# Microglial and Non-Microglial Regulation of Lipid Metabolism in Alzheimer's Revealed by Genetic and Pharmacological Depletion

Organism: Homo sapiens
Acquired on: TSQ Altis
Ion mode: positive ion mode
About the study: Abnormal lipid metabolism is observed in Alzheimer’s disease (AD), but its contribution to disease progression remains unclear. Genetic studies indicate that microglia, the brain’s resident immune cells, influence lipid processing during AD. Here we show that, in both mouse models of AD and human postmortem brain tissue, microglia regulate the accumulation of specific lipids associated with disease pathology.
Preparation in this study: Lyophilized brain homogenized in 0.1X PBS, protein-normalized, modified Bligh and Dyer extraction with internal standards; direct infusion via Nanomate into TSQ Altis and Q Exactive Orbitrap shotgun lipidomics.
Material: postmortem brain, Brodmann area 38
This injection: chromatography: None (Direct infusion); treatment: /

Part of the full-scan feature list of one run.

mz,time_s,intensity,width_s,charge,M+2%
586.4,42,1.1e5,15,-,-
464.9,42,3.3e4,4,-,-
313.1,42,6.4e5,3,1,-
297.1,42,5.4e5,2,-,-
546.3,42,5.3e5,3,-,-
367.1,42,3.3e5,6,-,-
333.1,42,3.0e5,3,1,-
444.2,42,3.0e5,3,-,-
492.4,42,2.1e5,3,-,-
370.1,42,1.9e5,3,-,-
512.2,42,1.7e5,3,-,-
493.3,42,1.6e5,3,-,-
421.2,42,1.5e5,3,1,-
252.1,42,1.5e5,3,-,-
388.3,42,1.4e5,10,-,-
474.6,42,4.0e4,7,-,-
488.6,42,3.9e4,6,-,-
379.2,43,7.0e5,4,1,-
258.1,43,5.0e5,3,-,-
409.2,43,4.0e5,3,1,30
478.3,43,3.4e5,3,-,-
234.0,43,3.2e5,3,-,-
565.3,43,3.1e5,4,-,-
579.1,43,2.5e5,4,-,-
566.4,43,2.4e5,3,-,-
479.2,43,2.4e5,3,-,-
381.2,43,2.2e5,3,-,-
488.3,43,2.2e5,6,-,-
509.2,43,2.1e5,3,-,-
407.2,43,1.8e5,6,-,-
406.3,43,1.8e5,3,-,-
489.2,43,1.3e5,5,-,-
513.2,43,1.3e5,5,-,-
586.9,43,9.1e4,12,-,-
592.6,43,8.9e4,15,-,-
452.1,43,2.5e4,8,-,-
323.1,44,8.6e5,5,1,-
335.1,44,7.7e5,3,1,-
268.0,44,6.6e5,3,-,-
382.2,44,5.8e5,3,-,-
269.1,44,4.5e5,3,-,-
464.3,44,4.4e5,3,1,-
383.1,44,3.9e5,3,-,-
580.3,44,3.8e5,4,-,-
309.1,44,3.1e5,3,-,-
594.4,44,2.5e5,4,-,-
417.2,44,2.3e5,3,-,-
592.3,44,2.1e5,14,-,-
450.3,44,1.7e5,3,-,-
468.2,44,1.4e5,3,-,-
576.2,44,1.1e5,8,-,-
517.3,44,1.1e5,7,-,-
359.1,44,7.6e4,4,-,-
458.4,44,2.7e4,6,-,-
311.1,45,1.1e6,3,-,-
441.2,45,1.1e6,3,1,-
518.3,45,3.1e5,3,-,-
597.3,45,3.0e5,5,1,-
328.2,45,2.9e5,3,-,-
413.2,45,2.5e5,3,1,-
505.4,45,2.5e5,3,-,-
552.3,45,2.4e5,5,-,-
329.1,45,2.3e5,4,-,-
466.2,45,1.6e5,4,1,-
342.2,45,1.5e5,3,-,-
597.8,45,1.5e5,6,-,-
238.1,45,1.3e5,3,-,-
490.9,45,1.1e5,6,-,-
571.6,45,1.0e5,10,-,-
549.9,45,8.7e4,6,-,-
491.4,45,7.4e4,4,-,-
440.2,45,6.3e4,10,-,-
475.2,46,4.2e5,5,1,-
295.1,46,4.1e5,3,-,-
275.2,46,3.7e5,3,1,-
524.9,46,1.8e5,5,-,-
447.2,46,1.5e5,3,1,-
559.8,46,1.1e5,6,-,-
432.3,46,9.6e4,3,-,-
565.7,46,7.9e4,7,-,-
267.1,47,1.6e6,3,-,-
225.0,47,6.7e5,3,-,-
293.1,47,3.7e5,3,-,-
343.1,47,3.0e5,5,-,-
391.2,47,2.3e5,3,1,-
212.1,47,2.2e5,4,-,-
458.1,47,2.0e5,3,-,-
416.2,47,1.4e5,4,-,-
561.2,47,1.3e5,6,-,-
314.1,47,1.2e5,3,-,-
498.1,47,9.7e4,14,-,-
588.4,47,8.9e4,5,-,-
398.2,47,7.9e4,4,-,-
441.8,47,5.0e4,9,-,-
307.1,47,1.8e6,3,1,-
371.2,47,5.1e5,3,-,-
418.2,47,3.5e5,3,-,-
561.4,47,3.2e5,3,1,-
590.3,47,3.0e5,3,-,-
408.2,47,2.8e5,3,-,-
474.2,47,2.2e5,6,-,-
372.1,47,2.2e5,3,-,-
550.7,47,1.3e5,6,-,-
436.2,47,9.8e4,3,-,-
593.4,47,9.2e4,7,-,-
591.8,47,8.3e4,10,-,-
462.2,47,6.2e4,10,-,-
423.3,48,1.2e6,3,1,-
256.1,48,4.2e5,3,-,-
342.1,48,3.0e5,3,-,-
255.1,48,2.8e5,5,-,-
521.2,48,2.3e5,4,-,-
341.2,48,2.0e5,3,-,-
494.3,48,1.6e5,10,-,-
462.6,48,6.7e4,9,-,-
514.7,48,6.4e4,4,-,-
449.2,48,5.1e4,10,-,-
489.7,48,3.9e4,6,-,-
354.3,48,2.8e4,6,-,-
289.9,48,2.0e4,4,-,-
556.3,49,4.1e5,3,1,-
463.3,49,3.0e5,3,-,-
409.2,49,2.6e5,4,-,-
577.2,49,2.4e5,3,-,-
464.2,49,1.8e5,3,-,-
581.2,49,1.3e5,5,-,-
557.2,49,1.1e5,6,-,-
251.1,50,1.2e6,5,1,-
361.1,50,6.6e5,2,-,-
367.2,50,3.8e5,8,-,-
492.3,50,2.2e5,5,-,-
427.2,50,1.9e5,3,-,-
368.2,50,1.8e5,5,-,-
493.3,50,1.4e5,6,-,-
544.4,50,1.3e5,10,-,-
477.3,50,1.0e5,9,-,-
570.2,50,8.1e4,7,-,-
561.8,50,5.2e4,7,-,-
475.7,50,2.8e4,3,-,-
281.2,51,4.5e5,3,-,-
307.1,51,4.0e5,5,-,-
425.3,51,3.7e5,5,1,-
482.3,51,3.7e5,2,-,-
483.3,51,2.4e5,5,1,-
531.3,51,2.2e5,5,-,-
558.3,51,1.9e5,4,-,-
437.2,51,1.5e5,7,-,-
240.1,51,1.5e5,5,-,-
306.2,51,1.1e5,4,-,-
543.1,51,7.9e4,6,-,-
318.2,51,7.2e4,6,-,-
401.4,51,2.2e4,6,-,-
230.1,51,4.6e5,4,-,-
295.1,51,4.4e5,4,-,-
406.2,51,1.1e5,6,-,-
456.3,51,7.8e4,5,-,-
294.1,51,6.4e4,4,-,-
432.3,51,5.5e4,6,-,-
420.2,51,5.4e4,5,-,-
514.3,52,1.3e5,5,-,-
572.3,52,1.3e5,10,-,-
565.3,52,1.2e5,6,-,-
527.8,52,7.8e4,5,-,-
335.1,53,6.4e5,6,-,-
275.1,53,3.4e5,5,-,-
297.1,53,2.3e5,6,-,-
328.2,53,2.3e5,5,-,-
400.2,53,2.2e5,3,-,-
296.1,53,2.1e5,5,-,-
417.2,53,2.1e5,6,-,-
542.2,53,1.9e5,7,-,-
385.3,53,1.7e5,6,-,-
469.3,53,1.7e5,3,1,-
418.2,53,1.2e5,3,-,-
500.2,53,1.1e5,4,-,-
401.2,53,9.9e4,5,-,-
434.3,53,9.5e4,3,1,-
334.2,53,9.1e4,8,-,-
390.2,53,7.3e4,14,-,-
480.9,53,7.2e4,10,-,-
471.3,53,6.2e4,5,-,-
279.1,54,2.5e6,3,-,-
323.2,54,2.3e5,6,1,-
479.3,54,1.6e5,5,-,-
317.1,54,1.4e5,5,-,-
266.1,54,6.7e4,6,-,-
290.4,54,2.1e4,7,-,-
251.1,55,6.1e5,4,-,-
416.2,57,1.4e5,5,-,-
298.2,58,1.6e5,6,-,-
